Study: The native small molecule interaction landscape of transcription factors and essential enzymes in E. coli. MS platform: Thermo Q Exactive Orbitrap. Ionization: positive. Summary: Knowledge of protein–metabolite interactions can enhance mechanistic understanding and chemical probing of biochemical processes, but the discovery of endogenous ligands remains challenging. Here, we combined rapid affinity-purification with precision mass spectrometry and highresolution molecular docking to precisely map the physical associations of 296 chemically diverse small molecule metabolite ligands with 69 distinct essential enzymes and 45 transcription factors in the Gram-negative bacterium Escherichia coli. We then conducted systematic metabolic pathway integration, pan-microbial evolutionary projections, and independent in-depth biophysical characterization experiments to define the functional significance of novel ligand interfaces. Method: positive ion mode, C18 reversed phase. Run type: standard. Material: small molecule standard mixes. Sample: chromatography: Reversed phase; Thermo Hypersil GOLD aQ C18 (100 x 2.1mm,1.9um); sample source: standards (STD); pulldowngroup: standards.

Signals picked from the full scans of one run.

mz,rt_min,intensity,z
173.079,0.45,3.1e5,-
180.902,0.45,2.4e5,-
442.744,0.45,1.1e5,-
470.738,0.45,8.6e4,-
180.087,0.47,2.8e5,-
198.854,0.47,2.6e5,-
342.819,0.47,2.2e5,-
256.841,0.47,1.9e5,-
285.863,0.47,1.7e5,-
288.867,0.47,1.7e5,-
270.860,0.47,1.5e5,-
236.834,0.47,1.5e5,-
430.793,0.47,1.3e5,-
261.131,0.47,1.3e5,-
354.769,0.47,9.3e4,-
387.816,0.47,9.1e4,-
458.788,0.47,8.9e4,-
200.851,0.47,8.6e4,-
252.849,0.47,8.3e4,-
268.860,0.47,8.1e4,-
360.829,0.47,7.5e4,-
286.960,0.47,6.9e4,-
296.951,0.49,1.4e5,-
153.051,0.50,1.8e5,-
311.918,0.52,1.9e5,-
188.925,0.52,1.8e5,-
326.942,0.52,9.1e4,-
191.954,0.54,3.1e5,-
179.954,0.54,3.1e5,-
318.905,0.54,3.0e5,-
325.934,0.54,2.9e5,-
270.967,0.54,2.9e5,-
179.936,0.54,2.8e5,-
230.960,0.54,2.8e5,-
323.945,0.54,2.8e5,-
265.952,0.54,2.8e5,-
268.958,0.54,2.8e5,-
241.936,0.54,2.7e5,-
155.991,0.54,2.5e5,-
239.958,0.54,2.5e5,-
